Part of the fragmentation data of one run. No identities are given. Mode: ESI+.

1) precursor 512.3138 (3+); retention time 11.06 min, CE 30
#	m/z (Th)	height
1	110.0361	47
2	117.0545	71
3	117.0908	100
4	124.0806	189
5	124.5823	35
6	129.0546	46
7	131.0702	111
8	133.0859	999
9	134.0893	48
10	146.0937	101
11	149.0235	50
12	155.0992	107
13	175.0965	58
14	177.1121	462
15	178.1153	48
16	190.1195	36
17	193.0495	173
18	199.1251	110
19	205.1076	151
20	221.1385	235
21	221.6384	45
22	229.6521	55
23	237.0760	62
24	243.1512	90
25	243.6505	111
26	249.1335	44
27	251.6651	40
28	265.6625	57
29	283.1741	45
30	287.6753	38
31	487.9760	39
32	497.3049	39
33	512.3151	134
34	759.4529	165
35	759.9559	130
36	760.4586	65

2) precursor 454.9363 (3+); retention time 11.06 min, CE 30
#	m/z (Th)	height
1	102.0677	45
2	110.0363	999
3	110.5379	127
4	131.0704	30
5	133.0860	394
6	149.0234	82
7	154.0629	37
8	155.0992	28
9	176.0757	99
10	177.1122	181
11	193.0498	165
12	198.0888	36
13	220.1021	29
14	221.1379	42
15	237.0763	104
16	251.1200	90
17	251.6218	28
18	273.1331	140
19	281.1022	177
20	282.1044	32
21	283.1756	33
22	295.1469	149
23	295.6490	36
24	303.6595	28
25	317.1600	82
26	317.6620	36
27	325.1285	185
28	326.1317	32
29	339.1731	39
30	369.1545	170
31	370.1576	29
32	413.1809	77
33	443.5847	41
34	443.9195	39
35	457.2080	32
36	740.4611	29

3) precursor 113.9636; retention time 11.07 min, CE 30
#	m/z (Th)	height
1	58.4153	149
2	97.4243	999

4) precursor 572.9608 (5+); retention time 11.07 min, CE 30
#	m/z (Th)	height
1	199.1254	760
2	199.6271	163
3	207.6383	220
4	221.1387	999
5	221.6412	196
6	229.6520	435
7	243.1517	524
8	243.6530	105
9	251.6644	310
10	252.1662	145
11	256.1656	121
12	265.1650	406
13	270.8407	310
14	271.1741	119
15	273.6777	201
16	274.1815	103
17	283.1755	203
18	285.5161	192
19	295.6920	238
20	300.1903	213
21	305.8669	124
22	309.1913	189
23	314.8670	116
24	317.7046	221
25	327.2021	140
26	329.8760	109
27	339.7168	140
28	340.2178	112
29	353.2169	121
30	371.2303	113
31	569.7551	159
32	635.3911	132
33	679.4139	108
34	687.4327	105
35	696.4344	108
36	723.4404	152

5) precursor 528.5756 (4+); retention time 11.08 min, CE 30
#	m/z (Th)	height
1	146.0939	163
2	147.0651	81
3	149.0236	304
4	155.0989	142
5	164.1046	68
6	168.1072	73
7	175.0969	138
8	177.1123	830
9	193.0499	999
10	194.0531	77
11	199.1253	270
12	199.6271	61
13	205.1076	159
14	206.1141	60
15	207.6386	69
16	221.1390	395
17	229.6521	85
18	235.1183	68
19	236.6418	61
20	237.0761	562
21	243.1520	118
22	243.6500	81
23	250.1425	62
24	251.6651	60
25	265.1648	83
26	265.6627	83
27	273.6779	91
28	281.1024	60
29	283.1752	120
30	295.6899	63
31	309.1917	71
32	665.4171	73
33	679.4166	83
34	687.9329	61
35	698.4211	106
36	698.7571	142

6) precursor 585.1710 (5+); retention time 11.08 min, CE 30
#	m/z (Th)	height
1	207.6389	142
2	221.1388	999
3	221.6402	204
4	229.6521	274
5	243.1518	397
6	251.6650	288
7	265.1650	243
8	273.6779	185
9	283.1754	197
10	285.5170	145
11	295.6920	150
12	300.1915	128
13	305.8675	143
14	309.1907	165
15	317.7044	168
16	320.5432	113
17	327.2020	146
18	328.7109	128
19	339.7184	141
20	353.2175	123
21	371.2284	114
22	578.3615	330
23	578.5628	465
24	578.7632	322
25	578.9638	162
26	581.7690	267
27	581.9673	424
28	582.1674	353
29	582.3688	127
30	635.3876	119
31	652.4109	118
32	667.9182	109
33	668.1692	109
34	679.4175	112
35	740.4656	113
36	784.4905	114

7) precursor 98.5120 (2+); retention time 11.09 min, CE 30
#	m/z (Th)	height
1	55.0549	124
2	56.0502	92
3	57.3422	63
4	57.9354	178
5	58.4985	73
6	58.5532	72
7	59.6142	65
8	60.5709	72
9	67.8566	613
10	70.0656	200
11	72.9376	164
12	74.2836	68
13	79.0546	317
14	81.0701	999
15	87.0043	92
16	90.9478	77
17	95.4436	72
18	97.0100	89
19	107.1537	79
20	109.9427	78
21	111.7280	74
22	113.9638	209
23	131.9743	146

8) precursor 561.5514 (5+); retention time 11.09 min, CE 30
#	m/z (Th)	height
1	199.1253	616
2	199.6281	144
3	207.6388	160
4	221.1389	999
5	221.6403	143
6	228.1287	97
7	229.6521	209
8	235.1186	140
9	243.1520	379
10	243.6534	103
11	251.6652	171
12	258.6547	126
13	265.1648	279
14	273.6785	131
15	280.6686	138
16	283.1757	204
17	291.1910	90
18	300.1911	105
19	309.1916	125
20	314.8672	100
21	325.2015	111
22	327.2026	121
23	335.2178	94
24	353.2175	157
25	354.5529	89
26	371.2294	121
27	554.7436	92
28	554.9417	98
29	555.1445	106
30	558.1508	164
31	558.3470	246
32	558.5494	117
33	558.7502	124
34	591.3623	97
35	635.3914	87
36	679.4161	89

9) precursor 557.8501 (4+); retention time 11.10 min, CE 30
#	m/z (Th)	height
1	155.0993	224
2	168.1071	92
3	175.0966	88
4	177.1122	999
5	178.1157	88
6	199.1255	382
7	205.1073	198
8	207.6389	85
9	221.1387	556
10	221.6391	112
11	229.6519	169
12	243.1518	236
13	243.6500	195
14	251.6651	131
15	265.1649	178
16	265.6624	190
17	273.6779	115
18	283.1751	113
19	285.5156	69
20	287.6755	120
21	309.1926	74
22	309.6891	93
23	315.2016	70
24	327.2023	83
25	353.2182	73
26	553.5941	152
27	553.8449	189
28	554.0958	127
29	635.3894	115
30	664.4124	88
31	679.0881	92
32	679.4188	161
33	701.4307	76
34	701.9313	81
35	723.4435	102
36	767.4687	91

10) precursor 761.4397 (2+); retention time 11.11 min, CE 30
#	m/z (Th)	height
1	110.0363	264
2	110.5379	36
3	117.0912	37
4	124.0806	20
5	131.0699	32
6	133.0860	384
7	149.0236	197
8	175.0961	21
9	177.1123	142
10	193.0497	471
11	194.0531	34
12	199.1251	34
13	207.6389	25
14	221.1387	54
15	229.6526	47
16	237.0761	999
17	238.0794	93
18	251.6649	35
19	255.0869	31
20	263.0916	24
21	273.6791	26
22	281.1024	315
23	282.1044	29
24	307.1184	23
25	325.1282	75
26	369.1549	54
27	413.1806	31
28	743.9183	38
29	744.4282	25
30	752.9279	111
31	753.4280	61
32	761.4412	385
33	1224.7450	20
34	1268.7874	58
35	1269.7820	27

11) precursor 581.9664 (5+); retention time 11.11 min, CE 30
#	m/z (Th)	height
1	199.6273	187
2	207.6391	163
3	221.1389	999
4	221.6406	125
5	222.1410	95
6	229.6520	319
7	243.1518	357
8	243.6544	82
9	251.6646	342
10	265.1653	319
11	270.8404	180
12	273.6781	281
13	283.1759	198
14	285.5156	165
15	291.1909	121
16	295.6912	127
17	300.1924	217
18	309.1906	153
19	317.7060	148
20	319.2432	79
21	320.5430	81
22	327.2011	101
23	335.2169	125
24	337.2531	130
25	353.2182	153
26	394.2755	441
27	395.2813	98
28	412.2859	256
29	413.2873	82
30	527.3139	135
31	545.3240	176
32	563.3364	134
33	578.5632	100
34	656.9076	85
35	709.4455	94
36	784.4910	94

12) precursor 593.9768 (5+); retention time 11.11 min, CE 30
#	m/z (Th)	height
1	207.0655	418
2	207.6390	146
3	221.1389	999
4	221.6406	138
5	229.6521	289
6	243.1518	299
7	243.6538	105
8	251.6651	299
9	265.1647	246
10	270.8408	121
11	273.6794	183
12	283.1758	165
13	295.6918	160
14	300.1905	117
15	305.8666	128
16	317.7041	156
17	327.2007	107
18	335.2160	112
19	350.7242	105
20	353.2182	120
21	469.1693	263
22	587.1693	166
23	587.3678	609
24	587.5684	384
25	587.7675	232
26	590.5734	315
27	590.7730	534
28	590.9736	585
29	591.1735	257
30	591.3696	160
31	689.9330	120
32	705.4406	102
33	714.1174	119
34	723.4420	105
35	728.7968	118
36	740.4633	102

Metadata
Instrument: Thermo Scientific Q Exactive Plus
